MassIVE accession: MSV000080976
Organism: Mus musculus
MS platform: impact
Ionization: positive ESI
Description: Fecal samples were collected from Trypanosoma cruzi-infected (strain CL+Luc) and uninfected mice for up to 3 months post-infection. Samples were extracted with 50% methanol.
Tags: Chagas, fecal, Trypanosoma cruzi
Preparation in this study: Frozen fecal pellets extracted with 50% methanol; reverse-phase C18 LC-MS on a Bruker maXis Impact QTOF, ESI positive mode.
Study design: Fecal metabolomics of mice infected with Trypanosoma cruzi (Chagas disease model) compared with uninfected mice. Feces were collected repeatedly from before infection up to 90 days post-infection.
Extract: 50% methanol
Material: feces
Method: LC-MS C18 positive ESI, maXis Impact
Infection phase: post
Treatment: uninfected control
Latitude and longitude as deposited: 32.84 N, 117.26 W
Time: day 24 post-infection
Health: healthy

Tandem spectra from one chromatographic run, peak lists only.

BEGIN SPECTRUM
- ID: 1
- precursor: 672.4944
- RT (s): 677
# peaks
Ion at 87.048, int. 38
Ion at 99.087, int. 48
Ion at 108.092, int. 73
Ion at 115.080, int. 52
Ion at 117.096, int. 100
Ion at 137.111, int. 41
Ion at 166.132, int. 33
Ion at 175.135, int. 60
Ion at 233.180, int. 33
Ion at 389.255, int. 30
Ion at 447.290, int. 45
Ion at 505.334, int. 50
Ion at 563.369, int. 53
Ion at 621.416, int. 36
Ion at 670.211, int. 48
Ion at 670.452, int. 64
Ion at 670.697, int. 45
Ion at 670.953, int. 52
END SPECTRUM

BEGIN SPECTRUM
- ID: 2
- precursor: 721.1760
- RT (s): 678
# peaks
Ion at 175.138, int. 39
Ion at 373.240, int. 36
Ion at 389.252, int. 45
Ion at 409.269, int. 45
Ion at 431.280, int. 36
Ion at 433.280, int. 39
Ion at 438.291, int. 39
Ion at 447.297, int. 42
Ion at 460.305, int. 35
Ion at 467.310, int. 49
Ion at 489.323, int. 44
Ion at 491.321, int. 37
Ion at 505.335, int. 44
Ion at 679.462, int. 47
Ion at 701.477, int. 96
Ion at 701.813, int. 100
Ion at 702.147, int. 62
Ion at 702.483, int. 43
END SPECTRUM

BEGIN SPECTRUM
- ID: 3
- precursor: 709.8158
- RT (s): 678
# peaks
Ion at 686.804, int. 97
Ion at 687.137, int. 100
Ion at 687.472, int. 69
Ion at 687.808, int. 39
Ion at 688.141, int. 13
Ion at 688.476, int. 4
Ion at 706.151, int. 27
Ion at 706.487, int. 51
Ion at 706.819, int. 39
Ion at 707.153, int. 20
Ion at 707.474, int. 13
Ion at 707.721, int. 9
Ion at 707.977, int. 7
Ion at 708.224, int. 5
END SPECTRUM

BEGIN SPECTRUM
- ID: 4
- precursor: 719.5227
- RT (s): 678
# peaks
Ion at 117.096, int. 44
Ion at 389.256, int. 31
Ion at 409.268, int. 32
Ion at 431.281, int. 30
Ion at 433.279, int. 33
Ion at 447.290, int. 31
Ion at 489.318, int. 30
Ion at 505.332, int. 35
Ion at 621.416, int. 39
Ion at 665.448, int. 27
Ion at 679.464, int. 29
Ion at 701.479, int. 32
Ion at 701.811, int. 40
Ion at 716.156, int. 57
Ion at 716.489, int. 100
Ion at 716.819, int. 64
Ion at 717.154, int. 31
Ion at 717.490, int. 39
END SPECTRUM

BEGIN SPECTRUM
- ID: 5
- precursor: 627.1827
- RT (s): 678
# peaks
Ion at 117.095, int. 54
Ion at 158.968, int. 47
Ion at 177.116, int. 70
Ion at 380.248, int. 59
Ion at 380.748, int. 57
Ion at 389.252, int. 54
Ion at 402.264, int. 50
Ion at 409.274, int. 59
Ion at 438.289, int. 66
Ion at 447.287, int. 67
Ion at 460.303, int. 85
Ion at 467.309, int. 59
Ion at 467.811, int. 100
Ion at 525.350, int. 74
Ion at 534.339, int. 60
Ion at 554.373, int. 84
Ion at 563.370, int. 62
Ion at 621.425, int. 46
END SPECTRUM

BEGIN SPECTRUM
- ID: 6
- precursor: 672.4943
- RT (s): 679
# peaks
Ion at 108.091, int. 94
Ion at 117.095, int. 98
Ion at 137.112, int. 40
Ion at 157.127, int. 78
Ion at 175.137, int. 100
Ion at 233.179, int. 62
Ion at 389.254, int. 46
Ion at 447.289, int. 66
Ion at 505.335, int. 63
Ion at 563.369, int. 58
Ion at 621.416, int. 40
Ion at 652.933, int. 46
Ion at 669.433, int. 50
Ion at 669.949, int. 62
Ion at 670.202, int. 85
Ion at 670.453, int. 75
Ion at 670.697, int. 79
Ion at 670.944, int. 81
END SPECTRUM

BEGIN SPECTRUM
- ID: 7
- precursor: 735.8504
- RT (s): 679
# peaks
Ion at 99.086, int. 52
Ion at 117.095, int. 67
Ion at 395.253, int. 66
Ion at 409.269, int. 74
Ion at 419.264, int. 56
Ion at 424.275, int. 82
Ion at 438.290, int. 87
Ion at 447.296, int. 69
Ion at 453.295, int. 100
Ion at 467.311, int. 75
Ion at 482.316, int. 71
Ion at 496.331, int. 54
Ion at 505.336, int. 59
Ion at 511.337, int. 73
Ion at 679.459, int. 59
Ion at 686.803, int. 52
Ion at 687.140, int. 63
Ion at 709.471, int. 55
END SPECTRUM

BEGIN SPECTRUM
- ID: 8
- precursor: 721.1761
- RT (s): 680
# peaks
Ion at 117.096, int. 70
Ion at 389.253, int. 82
Ion at 402.261, int. 83
Ion at 409.269, int. 99
Ion at 431.278, int. 78
Ion at 433.278, int. 89
Ion at 438.290, int. 100
Ion at 447.293, int. 91
Ion at 460.304, int. 85
Ion at 467.309, int. 90
Ion at 489.322, int. 94
Ion at 505.336, int. 69
Ion at 518.344, int. 70
Ion at 621.424, int. 77
Ion at 665.447, int. 87
Ion at 679.460, int. 91
Ion at 701.479, int. 78
Ion at 701.815, int. 86
END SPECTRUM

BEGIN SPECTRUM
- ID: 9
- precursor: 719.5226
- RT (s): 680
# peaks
Ion at 117.095, int. 87
Ion at 389.254, int. 63
Ion at 402.263, int. 80
Ion at 431.285, int. 97
Ion at 433.279, int. 59
Ion at 438.289, int. 72
Ion at 447.294, int. 89
Ion at 460.302, int. 76
Ion at 467.310, int. 69
Ion at 489.324, int. 57
Ion at 505.335, int. 76
Ion at 518.345, int. 74
Ion at 621.420, int. 81
Ion at 665.445, int. 67
Ion at 679.462, int. 59
Ion at 716.158, int. 58
Ion at 716.488, int. 100
Ion at 716.823, int. 60
END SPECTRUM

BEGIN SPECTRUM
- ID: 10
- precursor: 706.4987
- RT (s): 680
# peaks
Ion at 380.249, int. 10
Ion at 389.255, int. 13
Ion at 409.270, int. 9
Ion at 438.289, int. 12
Ion at 447.293, int. 14
Ion at 467.310, int. 11
Ion at 496.331, int. 9
Ion at 525.355, int. 10
Ion at 679.458, int. 12
Ion at 686.803, int. 98
Ion at 687.139, int. 100
Ion at 687.471, int. 55
Ion at 687.810, int. 22
Ion at 702.819, int. 11
Ion at 702.974, int. 9
Ion at 703.229, int. 13
Ion at 703.481, int. 11
Ion at 703.727, int. 9
END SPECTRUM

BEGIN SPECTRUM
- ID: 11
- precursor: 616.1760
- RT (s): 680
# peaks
Ion at 87.049, int. 43
Ion at 117.097, int. 50
Ion at 157.126, int. 41
Ion at 226.953, int. 61
Ion at 305.161, int. 49
Ion at 409.265, int. 56
Ion at 424.277, int. 48
Ion at 431.282, int. 60
Ion at 438.287, int. 47
Ion at 447.283, int. 46
Ion at 467.308, int. 68
Ion at 496.332, int. 73
Ion at 512.329, int. 50
Ion at 525.353, int. 100
Ion at 537.328, int. 43
Ion at 563.379, int. 52
Ion at 590.382, int. 42
Ion at 609.380, int. 46
END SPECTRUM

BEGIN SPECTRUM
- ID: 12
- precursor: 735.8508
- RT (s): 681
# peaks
Ion at 117.096, int. 70
Ion at 389.254, int. 54
Ion at 395.255, int. 61
Ion at 409.270, int. 66
Ion at 419.264, int. 64
Ion at 424.276, int. 75
Ion at 438.292, int. 59
Ion at 447.296, int. 80
Ion at 453.297, int. 100
Ion at 467.313, int. 63
Ion at 477.307, int. 51
Ion at 482.318, int. 85
Ion at 496.334, int. 64
Ion at 505.337, int. 52
Ion at 511.337, int. 59
Ion at 525.351, int. 54
Ion at 540.361, int. 54
Ion at 679.462, int. 62
END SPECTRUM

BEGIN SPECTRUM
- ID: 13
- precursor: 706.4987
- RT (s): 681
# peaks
Ion at 117.096, int. 14
Ion at 380.252, int. 19
Ion at 389.252, int. 20
Ion at 409.272, int. 25
Ion at 438.292, int. 22
Ion at 447.296, int. 19
Ion at 467.312, int. 25
Ion at 467.813, int. 14
Ion at 496.333, int. 23
Ion at 505.335, int. 20
Ion at 525.354, int. 19
Ion at 621.418, int. 19
Ion at 679.463, int. 20
Ion at 686.807, int. 100
Ion at 687.140, int. 86
Ion at 687.477, int. 53
Ion at 687.813, int. 24
Ion at 703.479, int. 18
END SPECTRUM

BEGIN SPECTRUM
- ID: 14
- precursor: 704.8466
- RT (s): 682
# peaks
Ion at 117.096, int. 15
Ion at 389.252, int. 16
Ion at 409.269, int. 20
Ion at 438.293, int. 18
Ion at 447.295, int. 17
Ion at 496.334, int. 14
Ion at 505.341, int. 13
Ion at 525.359, int. 13
Ion at 621.421, int. 15
Ion at 679.463, int. 15
Ion at 686.805, int. 44
Ion at 687.142, int. 32
Ion at 687.477, int. 16
Ion at 701.482, int. 66
Ion at 701.817, int. 100
Ion at 702.152, int. 70
Ion at 702.485, int. 29
Ion at 702.816, int. 13
END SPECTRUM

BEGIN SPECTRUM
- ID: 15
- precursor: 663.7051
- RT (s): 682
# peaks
Ion at 117.096, int. 4
Ion at 133.092, int. 3
Ion at 175.138, int. 3
Ion at 177.114, int. 3
Ion at 403.254, int. 3
Ion at 410.261, int. 3
Ion at 446.288, int. 4
Ion at 447.294, int. 3
Ion at 453.301, int. 5
Ion at 467.316, int. 3
Ion at 468.301, int. 3
Ion at 475.304, int. 3
Ion at 505.334, int. 3
Ion at 511.839, int. 3
Ion at 562.371, int. 3
Ion at 570.375, int. 3
Ion at 660.190, int. 3
Ion at 663.695, int. 100
END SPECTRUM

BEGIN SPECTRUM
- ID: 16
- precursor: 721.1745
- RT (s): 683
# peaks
Ion at 117.096, int. 74
Ion at 380.250, int. 68
Ion at 389.255, int. 68
Ion at 402.263, int. 66
Ion at 409.271, int. 61
Ion at 431.283, int. 82
Ion at 433.280, int. 63
Ion at 438.291, int. 82
Ion at 447.297, int. 76
Ion at 460.306, int. 78
Ion at 467.312, int. 100
Ion at 489.326, int. 84
Ion at 496.334, int. 62
Ion at 505.339, int. 74
Ion at 518.346, int. 59
Ion at 525.355, int. 60
Ion at 621.421, int. 62
Ion at 679.464, int. 61
END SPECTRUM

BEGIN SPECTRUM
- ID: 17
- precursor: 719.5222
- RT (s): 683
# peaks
Ion at 117.096, int. 95
Ion at 389.252, int. 68
Ion at 402.262, int. 87
Ion at 409.268, int. 83
Ion at 431.284, int. 100
Ion at 433.281, int. 82
Ion at 438.290, int. 97
Ion at 447.296, int. 96
Ion at 460.305, int. 89
Ion at 460.808, int. 68
Ion at 467.313, int. 82
Ion at 489.326, int. 91
Ion at 496.332, int. 85
Ion at 505.337, int. 79
Ion at 518.347, int. 78
Ion at 621.419, int. 77
Ion at 665.445, int. 94
Ion at 679.462, int. 71
END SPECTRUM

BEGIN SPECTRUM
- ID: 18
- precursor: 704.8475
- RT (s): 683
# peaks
Ion at 389.252, int. 32
Ion at 409.272, int. 32
Ion at 438.291, int. 45
Ion at 438.794, int. 29
Ion at 447.295, int. 48
Ion at 467.313, int. 35
Ion at 496.332, int. 35
Ion at 505.338, int. 28
Ion at 525.355, int. 28
Ion at 563.379, int. 29
Ion at 621.418, int. 39
Ion at 679.460, int. 37
Ion at 686.807, int. 43
Ion at 687.143, int. 41
Ion at 701.481, int. 66
Ion at 701.815, int. 100
Ion at 702.152, int. 65
Ion at 702.486, int. 36
END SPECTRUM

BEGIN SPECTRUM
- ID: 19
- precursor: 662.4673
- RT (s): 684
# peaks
Ion at 117.096, int. 64
Ion at 133.091, int. 54
Ion at 175.136, int. 61
Ion at 389.241, int. 37
Ion at 409.270, int. 50
Ion at 431.283, int. 44
Ion at 438.293, int. 41
Ion at 496.329, int. 42
Ion at 496.832, int. 40
Ion at 519.342, int. 53
Ion at 555.362, int. 44
Ion at 583.389, int. 39
Ion at 642.432, int. 37
Ion at 659.449, int. 37
Ion at 659.688, int. 100
Ion at 659.939, int. 57
Ion at 660.187, int. 43
Ion at 660.673, int. 44
END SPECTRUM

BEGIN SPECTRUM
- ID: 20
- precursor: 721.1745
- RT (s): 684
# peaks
Ion at 117.096, int. 81
Ion at 380.248, int. 53
Ion at 389.254, int. 58
Ion at 402.262, int. 72
Ion at 409.270, int. 81
Ion at 431.284, int. 100
Ion at 438.292, int. 83
Ion at 447.295, int. 75
Ion at 460.304, int. 95
Ion at 460.807, int. 54
Ion at 467.312, int. 78
Ion at 489.325, int. 67
Ion at 491.323, int. 56
Ion at 496.332, int. 65
Ion at 518.343, int. 63
Ion at 621.420, int. 58
Ion at 665.447, int. 60
Ion at 679.459, int. 59
END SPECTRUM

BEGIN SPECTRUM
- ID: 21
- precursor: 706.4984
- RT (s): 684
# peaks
Ion at 117.096, int. 50
Ion at 175.137, int. 45
Ion at 380.250, int. 58
Ion at 389.253, int. 64
Ion at 409.270, int. 78
Ion at 438.291, int. 100
Ion at 438.795, int. 48
Ion at 447.295, int. 86
Ion at 467.312, int. 99
Ion at 496.333, int. 83
Ion at 496.835, int. 44
Ion at 505.337, int. 84
Ion at 525.354, int. 70
Ion at 563.377, int. 62
Ion at 621.419, int. 72
Ion at 679.463, int. 86
Ion at 686.807, int. 57
Ion at 687.139, int. 64
END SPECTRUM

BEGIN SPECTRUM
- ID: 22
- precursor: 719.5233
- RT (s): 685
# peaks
Ion at 117.096, int. 80
Ion at 175.137, int. 63
Ion at 389.256, int. 68
Ion at 402.262, int. 76
Ion at 409.270, int. 75
Ion at 431.282, int. 100
Ion at 433.280, int. 88
Ion at 438.289, int. 89
Ion at 447.295, int. 96
Ion at 460.304, int. 73
Ion at 467.310, int. 82
Ion at 489.323, int. 85
Ion at 491.321, int. 66
Ion at 496.333, int. 84
Ion at 505.337, int. 60
Ion at 621.419, int. 59
Ion at 665.445, int. 61
Ion at 679.465, int. 77
END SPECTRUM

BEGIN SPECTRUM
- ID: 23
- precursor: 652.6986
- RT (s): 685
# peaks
Ion at 117.095, int. 100
Ion at 133.091, int. 85
Ion at 395.253, int. 70
Ion at 424.274, int. 87
Ion at 431.279, int. 69
Ion at 439.282, int. 63
Ion at 446.787, int. 62
Ion at 461.294, int. 72
Ion at 467.310, int. 60
Ion at 468.301, int. 95
Ion at 475.317, int. 65
Ion at 482.321, int. 75
Ion at 483.307, int. 63
Ion at 505.331, int. 65
Ion at 512.319, int. 60
Ion at 541.358, int. 94
Ion at 548.354, int. 68
Ion at 649.427, int. 81
END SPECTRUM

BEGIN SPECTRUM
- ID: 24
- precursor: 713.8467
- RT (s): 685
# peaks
Ion at 117.096, int. 48
Ion at 175.137, int. 57
Ion at 375.237, int. 47
Ion at 389.255, int. 50
Ion at 409.270, int. 52
Ion at 431.284, int. 59
Ion at 433.278, int. 58
Ion at 438.291, int. 49
Ion at 447.293, int. 63
Ion at 460.306, int. 71
Ion at 467.309, int. 51
Ion at 489.326, int. 51
Ion at 491.321, int. 57
Ion at 710.972, int. 60
Ion at 711.227, int. 100
Ion at 711.477, int. 97
Ion at 711.732, int. 43
Ion at 711.812, int. 43
END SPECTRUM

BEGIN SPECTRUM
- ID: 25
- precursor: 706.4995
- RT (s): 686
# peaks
Ion at 117.095, int. 50
Ion at 380.249, int. 68
Ion at 389.252, int. 69
Ion at 409.269, int. 83
Ion at 409.771, int. 51
Ion at 438.291, int. 96
Ion at 438.792, int. 40
Ion at 447.295, int. 84
Ion at 467.311, int. 100
Ion at 467.813, int. 38
Ion at 496.332, int. 65
Ion at 496.834, int. 39
Ion at 505.336, int. 66
Ion at 525.353, int. 62
Ion at 554.376, int. 42
Ion at 563.378, int. 59
Ion at 621.420, int. 69
Ion at 679.462, int. 78
END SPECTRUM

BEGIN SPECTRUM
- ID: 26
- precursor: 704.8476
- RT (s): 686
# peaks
Ion at 117.096, int. 65
Ion at 175.137, int. 50
Ion at 380.249, int. 61
Ion at 389.254, int. 64
Ion at 409.268, int. 81
Ion at 438.290, int. 98
Ion at 438.792, int. 41
Ion at 447.294, int. 100
Ion at 467.312, int. 74
Ion at 467.814, int. 47
Ion at 496.333, int. 68
Ion at 505.336, int. 77
Ion at 525.354, int. 55
Ion at 554.372, int. 37
Ion at 563.376, int. 54
Ion at 621.421, int. 77
Ion at 679.461, int. 87
Ion at 701.815, int. 49
END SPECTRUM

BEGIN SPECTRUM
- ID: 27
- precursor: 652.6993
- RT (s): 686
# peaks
Ion at 133.091, int. 62
Ion at 395.254, int. 64
Ion at 417.260, int. 100
Ion at 419.261, int. 55
Ion at 424.279, int. 78
Ion at 447.291, int. 72
Ion at 453.293, int. 48
Ion at 453.794, int. 55
Ion at 475.316, int. 73
Ion at 482.317, int. 45
Ion at 504.327, int. 63
Ion at 526.345, int. 50
Ion at 563.375, int. 47
Ion at 570.371, int. 57
Ion at 576.378, int. 56
Ion at 598.397, int. 55
Ion at 621.416, int. 57
Ion at 649.425, int. 82
END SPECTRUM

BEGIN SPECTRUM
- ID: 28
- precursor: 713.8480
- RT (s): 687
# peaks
Ion at 117.096, int. 51
Ion at 175.137, int. 32
Ion at 389.252, int. 35
Ion at 409.271, int. 37
Ion at 431.280, int. 34
Ion at 433.279, int. 44
Ion at 438.288, int. 43
Ion at 447.293, int. 40
Ion at 460.305, int. 45
Ion at 489.326, int. 39
Ion at 496.334, int. 38
Ion at 505.338, int. 32
Ion at 518.346, int. 32
Ion at 621.421, int. 37
Ion at 710.973, int. 57
Ion at 711.226, int. 88
Ion at 711.476, int. 100
Ion at 711.729, int. 49
END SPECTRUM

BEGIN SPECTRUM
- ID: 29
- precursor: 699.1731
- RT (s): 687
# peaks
Ion at 117.096, int. 58
Ion at 175.137, int. 53
Ion at 380.248, int. 60
Ion at 389.253, int. 66
Ion at 409.269, int. 84
Ion at 409.770, int. 42
Ion at 438.289, int. 79
Ion at 438.791, int. 38
Ion at 447.294, int. 79
Ion at 467.312, int. 100
Ion at 496.332, int. 55
Ion at 505.336, int. 74
Ion at 525.354, int. 58
Ion at 554.370, int. 39
Ion at 563.379, int. 57
Ion at 621.420, int. 56
Ion at 679.464, int. 42
Ion at 696.716, int. 35
END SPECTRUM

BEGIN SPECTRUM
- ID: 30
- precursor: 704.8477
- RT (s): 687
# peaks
Ion at 117.095, int. 56
Ion at 380.247, int. 52
Ion at 389.253, int. 66
Ion at 409.270, int. 71
Ion at 409.770, int. 37
Ion at 438.290, int. 84
Ion at 438.792, int. 39
Ion at 447.294, int. 100
Ion at 467.311, int. 87
Ion at 467.813, int. 36
Ion at 496.333, int. 71
Ion at 496.832, int. 37
Ion at 505.335, int. 66
Ion at 525.352, int. 46
Ion at 554.373, int. 44
Ion at 563.378, int. 62
Ion at 621.419, int. 71
Ion at 679.460, int. 72
END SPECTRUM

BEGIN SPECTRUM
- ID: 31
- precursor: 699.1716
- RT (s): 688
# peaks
Ion at 117.096, int. 68
Ion at 157.126, int. 36
Ion at 175.137, int. 53
Ion at 380.250, int. 61
Ion at 389.252, int. 72
Ion at 409.269, int. 78
Ion at 438.291, int. 100
Ion at 438.792, int. 41
Ion at 447.294, int. 98
Ion at 467.312, int. 87
Ion at 467.812, int. 35
Ion at 496.331, int. 69
Ion at 505.337, int. 70
Ion at 525.352, int. 45
Ion at 554.372, int. 37
Ion at 563.375, int. 70
Ion at 621.419, int. 69
Ion at 679.459, int. 58
END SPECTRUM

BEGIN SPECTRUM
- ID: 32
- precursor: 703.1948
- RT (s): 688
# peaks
Ion at 117.096, int. 47
Ion at 175.137, int. 42
Ion at 380.248, int. 68
Ion at 389.253, int. 68
Ion at 409.269, int. 90
Ion at 438.290, int. 100
Ion at 438.792, int. 58
Ion at 447.294, int. 89
Ion at 467.310, int. 82
Ion at 467.814, int. 43
Ion at 496.331, int. 80
Ion at 496.833, int. 46
Ion at 505.335, int. 72
Ion at 525.353, int. 62
Ion at 554.374, int. 45
Ion at 563.377, int. 59
Ion at 621.418, int. 71
Ion at 679.461, int. 92
END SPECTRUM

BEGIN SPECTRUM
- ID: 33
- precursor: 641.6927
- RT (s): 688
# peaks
Ion at 117.096, int. 79
Ion at 380.249, int. 67
Ion at 389.246, int. 68
Ion at 395.256, int. 100
Ion at 417.264, int. 70
Ion at 424.274, int. 60
Ion at 460.292, int. 60
Ion at 467.313, int. 69
Ion at 468.301, int. 76
Ion at 477.298, int. 63
Ion at 490.319, int. 65
Ion at 496.335, int. 66
Ion at 497.324, int. 65
Ion at 562.371, int. 74
Ion at 569.375, int. 65
Ion at 591.391, int. 72
Ion at 638.175, int. 71
Ion at 638.422, int. 78
END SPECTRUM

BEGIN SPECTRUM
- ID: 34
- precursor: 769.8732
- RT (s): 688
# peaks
Ion at 117.095, int. 42
Ion at 175.137, int. 48
Ion at 233.178, int. 46
Ion at 409.270, int. 50
Ion at 446.288, int. 51
Ion at 447.296, int. 60
Ion at 467.312, int. 40
Ion at 475.308, int. 45
Ion at 496.332, int. 42
Ion at 504.329, int. 43
Ion at 563.378, int. 44
Ion at 679.462, int. 48
Ion at 706.149, int. 56
Ion at 706.486, int. 58
Ion at 720.831, int. 100
Ion at 721.159, int. 85
Ion at 721.498, int. 68
Ion at 737.502, int. 44
END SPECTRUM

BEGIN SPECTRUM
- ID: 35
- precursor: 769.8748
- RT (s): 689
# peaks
Ion at 99.085, int. 50
Ion at 117.096, int. 76
Ion at 175.137, int. 48
Ion at 431.279, int. 47
Ion at 438.288, int. 49
Ion at 446.291, int. 49
Ion at 447.291, int. 59
Ion at 475.308, int. 60
Ion at 504.329, int. 53
Ion at 505.335, int. 49
Ion at 533.347, int. 65
Ion at 563.374, int. 54
Ion at 706.156, int. 54
Ion at 706.485, int. 51
Ion at 720.832, int. 49
Ion at 721.158, int. 100
Ion at 721.498, int. 53
Ion at 753.496, int. 49
END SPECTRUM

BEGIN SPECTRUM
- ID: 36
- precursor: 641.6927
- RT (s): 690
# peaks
Ion at 117.094, int. 85
Ion at 151.090, int. 59
Ion at 175.137, int. 82
Ion at 389.246, int. 88
Ion at 403.248, int. 71
Ion at 403.757, int. 62
Ion at 417.264, int. 73
Ion at 424.275, int. 99
Ion at 453.299, int. 67
Ion at 461.299, int. 63
Ion at 467.313, int. 100
Ion at 468.308, int. 60
Ion at 477.303, int. 60
Ion at 482.314, int. 84
Ion at 541.351, int. 69
Ion at 547.355, int. 67
Ion at 554.380, int. 66
Ion at 576.390, int. 64
END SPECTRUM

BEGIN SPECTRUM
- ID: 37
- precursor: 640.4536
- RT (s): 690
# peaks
Ion at 133.090, int. 61
Ion at 387.247, int. 59
Ion at 417.265, int. 77
Ion at 419.266, int. 70
Ion at 431.280, int. 80
Ion at 447.290, int. 69
Ion at 453.296, int. 63
Ion at 460.305, int. 83
Ion at 467.313, int. 57
Ion at 496.819, int. 66
Ion at 497.316, int. 59
Ion at 547.364, int. 73
Ion at 555.363, int. 100
Ion at 584.389, int. 67
Ion at 598.903, int. 61
Ion at 613.418, int. 60
Ion at 638.171, int. 72
Ion at 638.426, int. 71
END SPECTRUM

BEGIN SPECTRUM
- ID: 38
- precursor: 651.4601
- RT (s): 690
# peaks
Ion at 133.091, int. 84
Ion at 409.272, int. 83
Ion at 460.303, int. 55
Ion at 467.311, int. 49
Ion at 483.309, int. 49
Ion at 489.329, int. 61
Ion at 496.332, int. 100
Ion at 498.306, int. 52
Ion at 505.329, int. 57
Ion at 518.343, int. 53
Ion at 525.351, int. 53
Ion at 547.368, int. 62
Ion at 547.872, int. 57
Ion at 554.369, int. 64
Ion at 556.353, int. 50
Ion at 621.416, int. 60
Ion at 648.434, int. 80
Ion at 649.436, int. 82
END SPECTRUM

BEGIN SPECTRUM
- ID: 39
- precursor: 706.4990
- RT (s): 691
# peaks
Ion at 117.096, int. 47
Ion at 380.248, int. 67
Ion at 389.254, int. 66
Ion at 409.269, int. 92
Ion at 409.770, int. 41
Ion at 438.290, int. 100
Ion at 438.791, int. 46
Ion at 447.294, int. 89
Ion at 467.310, int. 96
Ion at 467.811, int. 46
Ion at 496.332, int. 80
Ion at 496.833, int. 40
Ion at 505.337, int. 68
Ion at 525.352, int. 63
Ion at 554.374, int. 42
Ion at 563.377, int. 65
Ion at 621.418, int. 76
Ion at 679.460, int. 85
END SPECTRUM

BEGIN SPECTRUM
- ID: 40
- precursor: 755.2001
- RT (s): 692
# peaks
Ion at 175.137, int. 36
Ion at 395.256, int. 27
Ion at 424.276, int. 37
Ion at 438.291, int. 39
Ion at 453.297, int. 32
Ion at 467.311, int. 31
Ion at 482.320, int. 33
Ion at 496.333, int. 31
Ion at 511.337, int. 28
Ion at 540.360, int. 26
Ion at 621.414, int. 30
Ion at 679.461, int. 32
Ion at 706.153, int. 70
Ion at 706.486, int. 100
Ion at 706.822, int. 63
Ion at 707.158, int. 30
Ion at 709.474, int. 32
Ion at 737.504, int. 27
END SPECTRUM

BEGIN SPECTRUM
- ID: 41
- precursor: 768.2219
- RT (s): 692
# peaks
Ion at 117.096, int. 72
Ion at 175.137, int. 78
Ion at 388.247, int. 69
Ion at 409.271, int. 100
Ion at 417.266, int. 86
Ion at 438.293, int. 67
Ion at 446.288, int. 72
Ion at 447.292, int. 88
Ion at 475.311, int. 72
Ion at 496.332, int. 60
Ion at 505.337, int. 69
Ion at 621.424, int. 76
Ion at 679.461, int. 61
Ion at 706.157, int. 77
Ion at 706.488, int. 84
Ion at 720.830, int. 81
Ion at 721.165, int. 96
Ion at 737.504, int. 72
END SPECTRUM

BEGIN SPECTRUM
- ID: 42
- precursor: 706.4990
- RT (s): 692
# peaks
Ion at 117.096, int. 44
Ion at 380.249, int. 67
Ion at 389.254, int. 68
Ion at 409.270, int. 93
Ion at 409.771, int. 40
Ion at 438.291, int. 97
Ion at 438.793, int. 45
Ion at 447.296, int. 89
Ion at 467.311, int. 100
Ion at 467.813, int. 60
Ion at 496.333, int. 82
Ion at 496.834, int. 44
Ion at 505.337, int. 69
Ion at 525.352, int. 69
Ion at 554.374, int. 46
Ion at 563.378, int. 63
Ion at 621.420, int. 74
Ion at 679.461, int. 88
END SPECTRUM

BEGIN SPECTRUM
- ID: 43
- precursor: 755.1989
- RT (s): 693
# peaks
Ion at 117.095, int. 32
Ion at 380.248, int. 33
Ion at 424.276, int. 37
Ion at 438.293, int. 43
Ion at 447.292, int. 39
Ion at 453.299, int. 47
Ion at 453.801, int. 33
Ion at 467.310, int. 32
Ion at 477.305, int. 34
Ion at 482.318, int. 37
Ion at 511.341, int. 39
Ion at 525.355, int. 32
Ion at 540.359, int. 35
Ion at 679.465, int. 32
Ion at 706.154, int. 83
Ion at 706.486, int. 100
Ion at 706.824, int. 56
Ion at 737.507, int. 32
END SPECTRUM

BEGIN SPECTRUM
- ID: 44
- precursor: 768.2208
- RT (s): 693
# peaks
Ion at 117.095, int. 79
Ion at 175.136, int. 65
Ion at 389.257, int. 77
Ion at 409.272, int. 82
Ion at 417.266, int. 85
Ion at 446.287, int. 97
Ion at 447.294, int. 100
Ion at 467.313, int. 73
Ion at 475.309, int. 79
Ion at 504.327, int. 86
Ion at 533.347, int. 72
Ion at 554.377, int. 69
Ion at 562.370, int. 79
Ion at 563.376, int. 91
Ion at 591.391, int. 92
Ion at 621.419, int. 79
Ion at 706.825, int. 70
Ion at 737.505, int. 98
END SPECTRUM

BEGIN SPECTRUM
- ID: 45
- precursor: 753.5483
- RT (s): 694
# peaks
Ion at 117.095, int. 49
Ion at 395.253, int. 46
Ion at 424.278, int. 51
Ion at 438.289, int. 58
Ion at 447.294, int. 55
Ion at 453.294, int. 53
Ion at 482.316, int. 53
Ion at 482.820, int. 39
Ion at 496.333, int. 40
Ion at 511.337, int. 53
Ion at 540.359, int. 45
Ion at 569.383, int. 37
Ion at 621.423, int. 42
Ion at 679.460, int. 43
Ion at 706.150, int. 97
Ion at 706.485, int. 100
Ion at 706.823, int. 79
Ion at 709.472, int. 37
END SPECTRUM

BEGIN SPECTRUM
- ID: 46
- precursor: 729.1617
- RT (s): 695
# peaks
Ion at 706.152, int. 82
Ion at 706.487, int. 100
Ion at 706.821, int. 68
Ion at 707.155, int. 36
Ion at 707.488, int. 12
Ion at 707.824, int. 6
Ion at 725.497, int. 23
Ion at 725.835, int. 39
Ion at 726.167, int. 33
Ion at 726.503, int. 18
Ion at 726.835, int. 6
Ion at 727.170, int. 3
END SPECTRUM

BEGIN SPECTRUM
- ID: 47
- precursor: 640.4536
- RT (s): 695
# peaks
Ion at 144.082, int. 56
Ion at 360.221, int. 57
Ion at 409.265, int. 57
Ion at 409.768, int. 61
Ion at 431.279, int. 63
Ion at 438.289, int. 96
Ion at 447.292, int. 63
Ion at 460.302, int. 70
Ion at 467.314, int. 77
Ion at 467.813, int. 69
Ion at 489.327, int. 60
Ion at 496.335, int. 100
Ion at 505.326, int. 76
Ion at 525.354, int. 69
Ion at 554.378, int. 77
Ion at 563.367, int. 60
Ion at 583.398, int. 57
Ion at 621.404, int. 60
END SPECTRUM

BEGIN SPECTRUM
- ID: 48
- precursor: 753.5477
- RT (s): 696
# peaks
Ion at 117.095, int. 84
Ion at 175.136, int. 60
Ion at 389.253, int. 63
Ion at 395.253, int. 63
Ion at 409.265, int. 70
Ion at 419.263, int. 68
Ion at 438.289, int. 85
Ion at 447.294, int. 87
Ion at 453.293, int. 91
Ion at 467.311, int. 72
Ion at 482.317, int. 84
Ion at 482.816, int. 59
Ion at 496.330, int. 61
Ion at 511.336, int. 100
Ion at 511.840, int. 58
Ion at 706.150, int. 93
Ion at 706.484, int. 100
Ion at 706.821, int. 90
END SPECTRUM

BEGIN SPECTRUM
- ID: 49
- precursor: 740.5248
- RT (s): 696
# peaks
Ion at 117.095, int. 82
Ion at 186.129, int. 71
Ion at 233.178, int. 80
Ion at 389.253, int. 77
Ion at 409.266, int. 100
Ion at 409.772, int. 63
Ion at 438.290, int. 87
Ion at 447.296, int. 83
Ion at 460.300, int. 95
Ion at 467.314, int. 63
Ion at 489.322, int. 100
Ion at 496.331, int. 85
Ion at 518.342, int. 78
Ion at 554.377, int. 72
Ion at 720.829, int. 96
Ion at 721.157, int. 72
Ion at 721.494, int. 96
Ion at 737.505, int. 69
END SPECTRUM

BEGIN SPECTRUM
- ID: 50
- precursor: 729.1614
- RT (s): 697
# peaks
Ion at 706.153, int. 78
Ion at 706.486, int. 90
Ion at 706.822, int. 58
Ion at 707.156, int. 28
Ion at 707.491, int. 13
Ion at 707.823, int. 6
Ion at 711.240, int. 3
Ion at 725.497, int. 67
Ion at 725.745, int. 4
Ion at 725.832, int. 100
Ion at 725.991, int. 4
Ion at 726.167, int. 82
Ion at 726.499, int. 34
Ion at 726.840, int. 17
Ion at 727.177, int. 5
Ion at 727.479, int. 4
END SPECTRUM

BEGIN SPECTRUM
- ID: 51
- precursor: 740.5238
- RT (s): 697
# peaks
Ion at 117.096, int. 84
Ion at 380.248, int. 76
Ion at 402.260, int. 87
Ion at 409.271, int. 85
Ion at 431.282, int. 65
Ion at 433.277, int. 69
Ion at 438.289, int. 69
Ion at 447.294, int. 79
Ion at 460.303, int. 88
Ion at 467.309, int. 97
Ion at 467.816, int. 69
Ion at 489.325, int. 100
Ion at 505.334, int. 68
Ion at 518.346, int. 67
Ion at 525.354, int. 68
Ion at 621.420, int. 66
Ion at 723.489, int. 80
Ion at 737.502, int. 92
END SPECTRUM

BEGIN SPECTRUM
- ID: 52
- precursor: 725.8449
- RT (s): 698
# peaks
Ion at 117.095, int. 4
Ion at 380.249, int. 4
Ion at 409.269, int. 4
Ion at 438.292, int. 7
Ion at 447.295, int. 6
Ion at 467.312, int. 7
Ion at 525.351, int. 6
Ion at 525.853, int. 4
Ion at 554.376, int. 5
Ion at 621.422, int. 4
Ion at 679.461, int. 5
Ion at 706.153, int. 43
Ion at 706.487, int. 53
Ion at 706.822, int. 32
Ion at 707.156, int. 12
Ion at 707.485, int. 5
Ion at 722.485, int. 6
Ion at 725.834, int. 100
END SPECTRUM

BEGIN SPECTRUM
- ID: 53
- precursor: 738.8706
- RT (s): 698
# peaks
Ion at 117.095, int. 88
Ion at 157.127, int. 61
Ion at 175.137, int. 96
Ion at 389.252, int. 77
Ion at 402.263, int. 69
Ion at 431.285, int. 91
Ion at 438.291, int. 100
Ion at 447.295, int. 71
Ion at 460.305, int. 68
Ion at 467.312, int. 67
Ion at 489.322, int. 76
Ion at 496.333, int. 63
Ion at 505.333, int. 72
Ion at 547.366, int. 63
Ion at 665.442, int. 62
Ion at 679.461, int. 76
Ion at 735.840, int. 61
Ion at 736.491, int. 73
END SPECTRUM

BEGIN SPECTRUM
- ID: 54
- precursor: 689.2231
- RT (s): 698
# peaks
Ion at 99.085, int. 36
Ion at 108.092, int. 41
Ion at 117.096, int. 37
Ion at 175.136, int. 19
Ion at 233.176, int. 26
Ion at 389.251, int. 26
Ion at 447.290, int. 24
Ion at 504.329, int. 33
Ion at 505.315, int. 23
Ion at 563.367, int. 19
Ion at 621.404, int. 20
Ion at 669.955, int. 23
Ion at 670.207, int. 19
Ion at 670.460, int. 21
Ion at 679.457, int. 30
Ion at 686.806, int. 79
Ion at 687.140, int. 92
Ion at 687.472, int. 100
END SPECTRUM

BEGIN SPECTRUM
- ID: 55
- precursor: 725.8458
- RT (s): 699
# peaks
Ion at 175.137, int. 18
Ion at 380.250, int. 25
Ion at 409.270, int. 18
Ion at 438.295, int. 28
Ion at 438.795, int. 20
Ion at 447.295, int. 25
Ion at 467.311, int. 26
Ion at 496.332, int. 22
Ion at 505.335, int. 23
Ion at 525.354, int. 23
Ion at 554.379, int. 18
Ion at 563.377, int. 17
Ion at 621.419, int. 22
Ion at 679.464, int. 21
Ion at 706.156, int. 95
Ion at 706.487, int. 100
Ion at 706.821, int. 52
Ion at 707.157, int. 22
END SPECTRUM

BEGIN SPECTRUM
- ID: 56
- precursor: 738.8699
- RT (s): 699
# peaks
Ion at 117.096, int. 78
Ion at 175.138, int. 83
Ion at 389.252, int. 71
Ion at 409.271, int. 100
Ion at 431.282, int. 79
Ion at 433.280, int. 78
Ion at 438.290, int. 95
Ion at 447.294, int. 83
Ion at 460.304, int. 83
Ion at 467.314, int. 83
Ion at 489.323, int. 69
Ion at 518.342, int. 67
Ion at 547.367, int. 66
Ion at 621.421, int. 76
Ion at 679.464, int. 75
Ion at 723.493, int. 66
Ion at 736.747, int. 81
Ion at 736.998, int. 87
END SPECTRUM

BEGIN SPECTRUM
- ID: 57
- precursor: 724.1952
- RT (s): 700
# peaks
Ion at 117.096, int. 17
Ion at 380.246, int. 16
Ion at 389.256, int. 17
Ion at 409.269, int. 24
Ion at 438.291, int. 20
Ion at 447.295, int. 26
Ion at 467.313, int. 31
Ion at 496.333, int. 23
Ion at 505.337, int. 20
Ion at 525.352, int. 20
Ion at 679.465, int. 21
Ion at 706.151, int. 53
Ion at 706.488, int. 49
Ion at 706.825, int. 20
Ion at 720.828, int. 73
Ion at 721.163, int. 100
Ion at 721.497, int. 63
Ion at 721.834, int. 37
END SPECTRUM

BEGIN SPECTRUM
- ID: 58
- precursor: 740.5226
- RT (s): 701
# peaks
Ion at 117.096, int. 100
Ion at 175.138, int. 62
Ion at 380.252, int. 63
Ion at 402.258, int. 81
Ion at 409.270, int. 69
Ion at 431.284, int. 96
Ion at 433.279, int. 58
Ion at 438.292, int. 84
Ion at 460.305, int. 76
Ion at 467.313, int. 89
Ion at 489.322, int. 95
Ion at 491.321, int. 59
Ion at 496.332, int. 78
Ion at 518.344, int. 65
Ion at 547.367, int. 58
Ion at 679.460, int. 74
Ion at 723.486, int. 56
Ion at 737.505, int. 95
END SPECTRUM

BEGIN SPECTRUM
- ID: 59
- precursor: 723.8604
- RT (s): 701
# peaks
Ion at 175.137, int. 28
Ion at 380.250, int. 28
Ion at 389.252, int. 32
Ion at 409.270, int. 37
Ion at 438.291, int. 39
Ion at 447.296, int. 48
Ion at 467.313, int. 42
Ion at 496.334, int. 30
Ion at 505.338, int. 35
Ion at 525.354, int. 33
Ion at 621.416, int. 27
Ion at 679.460, int. 30
Ion at 706.152, int. 51
Ion at 706.486, int. 35
Ion at 720.829, int. 84
Ion at 721.162, int. 100
Ion at 721.496, int. 72
Ion at 721.830, int. 33
END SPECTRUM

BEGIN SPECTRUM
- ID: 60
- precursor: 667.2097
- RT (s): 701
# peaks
Ion at 175.135, int. 58
Ion at 226.956, int. 70
Ion at 359.230, int. 63
Ion at 388.244, int. 58
Ion at 417.264, int. 59
Ion at 424.277, int. 62
Ion at 446.290, int. 73
Ion at 453.298, int. 60
Ion at 467.308, int. 69
Ion at 468.303, int. 69
Ion at 482.314, int. 63
Ion at 497.326, int. 77
Ion at 504.334, int. 100
Ion at 525.354, int. 65
Ion at 526.343, int. 60
Ion at 540.358, int. 57
Ion at 562.372, int. 60
Ion at 577.376, int. 67
END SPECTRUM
